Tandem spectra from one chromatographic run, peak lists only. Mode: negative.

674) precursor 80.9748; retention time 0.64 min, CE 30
44.998 | 3992; 80.975 | 10000

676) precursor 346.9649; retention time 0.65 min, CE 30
74.007 | 235; 80.965 | 668; 112.937 | 142; 120.012 | 126; 124.007 | 576; 124.991 | 190; 136.007 | 2194; 199.969 | 10000; 221.951 | 119; 259.921 | 334; 266.996 | 536

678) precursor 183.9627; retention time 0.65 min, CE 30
124.007 | 10000; 126.003 | 1332; 183.963 | 475

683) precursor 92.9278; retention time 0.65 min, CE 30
92.928 | 10000

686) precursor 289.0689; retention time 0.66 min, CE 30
78.919 | 355; 82.961 | 112; 92.928 | 583; 101.025 | 132; 108.902 | 166; 124.007 | 10000; 124.991 | 147; 125.011 | 181; 126.003 | 3782; 143.866 | 168; 150.023 | 246; 187.001 | 126; 201.961 | 123; 209.908 | 2257; 221.949 | 174; 229.981 | 148; 245.090 | 267; 251.019 | 449; 253.016 | 330; 253.095 | 317; 257.835 | 130; 289.069 | 568

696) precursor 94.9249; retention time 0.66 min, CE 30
94.925 | 10000; 94.981 | 1685; 95.025 | 344

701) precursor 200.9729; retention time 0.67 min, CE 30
74.007 | 1805; 75.006 | 221; 75.010 | 754; 76.003 | 363; 80.965 | 5625; 81.964 | 685; 82.961 | 760; 87.009 | 284; 112.937 | 585; 113.936 | 204; 114.933 | 216; 120.012 | 762; 121.016 | 974; 122.007 | 215; 136.007 | 2563; 137.011 | 3601; 138.002 | 795; 163.839 | 1003; 164.836 | 10000; 165.836 | 986; 166.833 | 2812; 200.971 | 3411

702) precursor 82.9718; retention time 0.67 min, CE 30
44.998 | 3806; 82.972 | 10000

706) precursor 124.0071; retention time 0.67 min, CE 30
79.957 | 711; 124.007 | 10000

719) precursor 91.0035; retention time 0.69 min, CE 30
44.998 | 10000; 72.993 | 159

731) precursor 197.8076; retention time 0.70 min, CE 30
124.007 | 115; 160.842 | 2203; 162.839 | 6177; 197.808 | 10000

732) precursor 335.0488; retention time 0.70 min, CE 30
167.021 | 10000

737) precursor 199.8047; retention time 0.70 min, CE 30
74.007 | 3667; 74.991 | 170; 80.965 | 7598; 112.937 | 1102; 120.012 | 2426; 136.007 | 8462; 138.952 | 107; 162.839 | 4473; 164.836 | 3889; 199.805 | 10000

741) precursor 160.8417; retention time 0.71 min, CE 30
59.014 | 111; 71.014 | 56; 73.029 | 155; 160.842 | 10000

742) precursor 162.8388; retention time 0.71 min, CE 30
105.019 | 60; 162.839 | 10000

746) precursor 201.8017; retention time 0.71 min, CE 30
74.007 | 1178; 75.010 | 232; 76.003 | 747; 80.965 | 2708; 81.964 | 182; 82.961 | 1517; 82.969 | 197; 112.937 | 149; 114.933 | 443; 120.012 | 646; 121.016 | 170; 122.008 | 526; 136.007 | 2021; 137.011 | 759; 138.002 | 1539; 164.836 | 6309; 166.833 | 1899; 173.057 | 83; 201.802 | 10000

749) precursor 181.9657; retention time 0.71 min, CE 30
124.007 | 10000; 138.056 | 107; 181.965 | 406

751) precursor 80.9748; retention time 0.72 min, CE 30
44.998 | 2689; 70.966 | 441; 80.975 | 10000

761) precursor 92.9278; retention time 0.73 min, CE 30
92.928 | 10000

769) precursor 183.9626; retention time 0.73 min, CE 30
124.007 | 10000; 126.003 | 1234; 183.962 | 308

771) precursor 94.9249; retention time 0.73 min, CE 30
94.925 | 10000; 94.981 | 494; 95.025 | 153

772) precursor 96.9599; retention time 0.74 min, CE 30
78.959 | 142; 96.960 | 10000

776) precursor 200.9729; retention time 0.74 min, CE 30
74.007 | 1401; 75.006 | 165; 75.010 | 666; 76.003 | 300; 80.965 | 4565; 81.964 | 580; 82.961 | 607; 112.937 | 586; 113.936 | 137; 114.933 | 157; 120.012 | 638; 121.016 | 830; 122.008 | 255; 136.007 | 2026; 137.011 | 2935; 138.002 | 638; 158.978 | 114; 163.839 | 1071; 164.836 | 10000; 165.836 | 1018; 166.833 | 3191; 200.971 | 2703

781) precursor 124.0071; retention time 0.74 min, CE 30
79.957 | 738; 124.007 | 10000

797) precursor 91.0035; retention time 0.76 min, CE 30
44.998 | 10000

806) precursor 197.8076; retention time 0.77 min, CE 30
124.007 | 167; 160.842 | 2195; 162.839 | 6279; 197.808 | 10000

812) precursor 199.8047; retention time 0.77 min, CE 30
74.007 | 2318; 78.945 | 65; 80.965 | 5283; 112.937 | 801; 120.012 | 1727; 124.007 | 104; 136.007 | 5977; 138.953 | 117; 162.839 | 4724; 164.836 | 4016; 199.805 | 10000

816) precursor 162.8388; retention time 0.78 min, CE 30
104.035 | 69; 105.019 | 62; 162.839 | 10000

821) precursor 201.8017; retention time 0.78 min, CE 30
74.007 | 732; 75.010 | 137; 76.003 | 462; 80.965 | 1643; 81.964 | 93; 82.961 | 1055; 82.969 | 159; 89.024 | 156; 112.937 | 153; 114.933 | 327; 120.012 | 453; 121.015 | 135; 122.008 | 335; 127.870 | 106; 128.035 | 82; 133.014 | 79; 136.007 | 1359; 137.011 | 504; 138.002 | 1158; 164.836 | 6274; 166.833 | 1895; 201.802 | 10000

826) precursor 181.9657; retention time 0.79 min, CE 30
124.007 | 10000; 181.966 | 355

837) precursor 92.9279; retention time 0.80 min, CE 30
44.998 | 77; 47.002 | 102; 92.928 | 10000

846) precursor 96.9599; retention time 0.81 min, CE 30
78.959 | 152; 96.960 | 10000

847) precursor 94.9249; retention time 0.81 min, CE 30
94.925 | 10000; 94.981 | 503; 94.995 | 246; 95.025 | 587

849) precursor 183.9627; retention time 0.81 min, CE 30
124.007 | 10000; 126.002 | 1173; 140.083 | 121; 183.963 | 296

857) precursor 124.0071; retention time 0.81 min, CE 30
79.957 | 703; 124.007 | 10000

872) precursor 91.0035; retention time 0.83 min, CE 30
44.998 | 10000

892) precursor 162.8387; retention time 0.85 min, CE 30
104.035 | 66; 162.839 | 10000

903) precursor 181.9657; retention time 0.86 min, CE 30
61.988 | 150; 94.917 | 122; 124.007 | 10000; 138.067 | 203; 138.907 | 232; 143.865 | 182; 153.921 | 129; 181.966 | 325

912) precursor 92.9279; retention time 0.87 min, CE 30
44.998 | 225; 53.215 | 153; 85.174 | 174; 92.928 | 10000

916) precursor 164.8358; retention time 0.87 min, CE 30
62.991 | 507; 79.957 | 68; 80.965 | 208; 96.960 | 326; 100.040 | 182; 136.932 | 2429; 147.045 | 200; 164.836 | 10000

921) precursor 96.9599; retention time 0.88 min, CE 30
78.959 | 126; 96.960 | 10000

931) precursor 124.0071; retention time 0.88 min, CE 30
79.957 | 764; 124.007 | 10000

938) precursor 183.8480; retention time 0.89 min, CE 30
57.976 | 10000; 116.071 | 357; 124.007 | 3752; 126.003 | 430; 140.083 | 219; 162.180 | 220; 171.924 | 211; 183.848 | 5239

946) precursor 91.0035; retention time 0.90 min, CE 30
44.998 | 10000

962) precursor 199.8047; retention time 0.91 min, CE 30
74.007 | 1039; 80.965 | 2174; 98.956 | 65; 112.937 | 365; 120.012 | 703; 136.007 | 2607; 138.952 | 54; 142.946 | 88; 154.947 | 52; 162.839 | 4346; 164.836 | 4119; 199.805 | 10000

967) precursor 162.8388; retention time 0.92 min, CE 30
80.965 | 72; 162.839 | 10000

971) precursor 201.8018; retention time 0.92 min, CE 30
74.007 | 366; 74.025 | 117; 76.003 | 287; 79.957 | 106; 80.965 | 1020; 82.961 | 597; 82.969 | 107; 87.056 | 134; 114.933 | 200; 120.013 | 217; 120.996 | 162; 122.008 | 159; 127.870 | 179; 133.014 | 130; 136.007 | 734; 136.991 | 102; 137.011 | 272; 138.002 | 587; 164.836 | 6436; 166.833 | 1885; 173.057 | 277; 201.802 | 10000

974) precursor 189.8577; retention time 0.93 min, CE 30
52.043 | 201; 61.988 | 701; 68.051 | 232; 79.957 | 545; 80.965 | 423; 102.949 | 1182; 112.040 | 307; 118.051 | 643; 132.030 | 494; 143.865 | 10000; 161.876 | 696; 161.893 | 259; 162.893 | 247; 189.858 | 1146

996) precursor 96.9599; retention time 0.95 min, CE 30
96.960 | 10000

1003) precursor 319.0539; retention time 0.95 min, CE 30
80.965 | 298; 88.022 | 127; 89.024 | 296; 124.016 | 159; 127.051 | 247; 151.007 | 1309; 151.021 | 207; 153.191 | 141; 167.021 | 10000; 167.038 | 1318; 168.024 | 453; 183.078 | 189; 194.082 | 367; 197.057 | 295; 238.953 | 157; 293.863 | 160; 319.056 | 191

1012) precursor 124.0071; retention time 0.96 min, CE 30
79.957 | 788; 124.007 | 10000

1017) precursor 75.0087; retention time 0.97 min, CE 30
47.014 | 129; 72.993 | 134; 75.009 | 10000

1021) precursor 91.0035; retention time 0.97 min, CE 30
44.998 | 10000

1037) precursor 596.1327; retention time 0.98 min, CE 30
180.066 | 532; 189.996 | 160; 234.993 | 294; 236.000 | 353; 251.996 | 210; 260.996 | 190; 279.007 | 355; 307.002 | 1749; 308.007 | 208; 309.016 | 131; 325.012 | 676; 415.059 | 10000; 416.061 | 408

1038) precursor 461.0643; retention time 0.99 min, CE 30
180.066 | 439; 189.996 | 581; 233.985 | 191; 234.993 | 726; 236.000 | 1643; 251.996 | 1182; 260.997 | 384; 279.007 | 572; 279.991 | 1309; 298.003 | 552; 306.957 | 103; 307.002 | 2515; 308.009 | 310; 309.015 | 268; 325.012 | 1027; 342.042 | 124; 369.057 | 124; 387.065 | 116; 398.031 | 254; 415.059 | 10000; 416.062 | 332

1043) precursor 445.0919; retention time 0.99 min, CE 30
180.066 | 408; 209.014 | 278; 218.013 | 244; 220.942 | 114; 236.024 | 342; 263.981 | 146; 263.991 | 104; 264.018 | 5645; 265.021 | 111; 291.030 | 2871; 399.019 | 198; 399.086 | 10000; 400.089 | 257; 445.094 | 272

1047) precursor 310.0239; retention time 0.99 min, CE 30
127.967 | 115; 148.077 | 323; 167.038 | 215; 180.067 | 1060; 209.013 | 876; 218.013 | 1208; 220.942 | 149; 236.024 | 284; 263.981 | 125; 264.018 | 10000; 282.030 | 159

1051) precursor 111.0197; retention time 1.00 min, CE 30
41.998 | 2256; 111.020 | 10000

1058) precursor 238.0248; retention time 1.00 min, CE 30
50.054 | 201; 67.015 | 205; 72.045 | 197; 80.965 | 965; 91.098 | 204; 93.023 | 203; 94.030 | 355; 109.013 | 770; 124.007 | 713; 163.040 | 229; 169.199 | 207; 180.066 | 10000; 181.069 | 206; 194.013 | 490; 194.080 | 316; 202.049 | 545; 238.024 | 1367

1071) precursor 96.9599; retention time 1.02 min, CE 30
96.960 | 10000

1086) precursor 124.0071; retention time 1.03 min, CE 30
79.957 | 697; 124.007 | 10000

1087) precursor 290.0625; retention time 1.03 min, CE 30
61.988 | 6680; 87.009 | 195; 94.981 | 375; 120.960 | 684; 138.970 | 506; 176.897 | 129; 213.994 | 415; 229.017 | 10000; 247.027 | 237

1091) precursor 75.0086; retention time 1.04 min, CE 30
72.993 | 143; 75.009 | 10000

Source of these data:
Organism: Mus musculus
MS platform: Thermo Orbitrap Exploris 120
Study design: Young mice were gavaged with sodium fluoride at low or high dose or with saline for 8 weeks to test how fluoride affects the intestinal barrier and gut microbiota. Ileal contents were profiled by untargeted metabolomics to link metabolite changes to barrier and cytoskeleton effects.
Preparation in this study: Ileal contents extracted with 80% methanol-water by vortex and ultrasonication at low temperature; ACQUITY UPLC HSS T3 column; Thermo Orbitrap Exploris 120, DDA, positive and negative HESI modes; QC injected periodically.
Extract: 80% methanol-water
Treatment: sodium fluoride (gavage)
Material: ileal contents
Dose: 12 mg/kg
Strain: C57BL/6J
Time: 8 weeks
Dataset: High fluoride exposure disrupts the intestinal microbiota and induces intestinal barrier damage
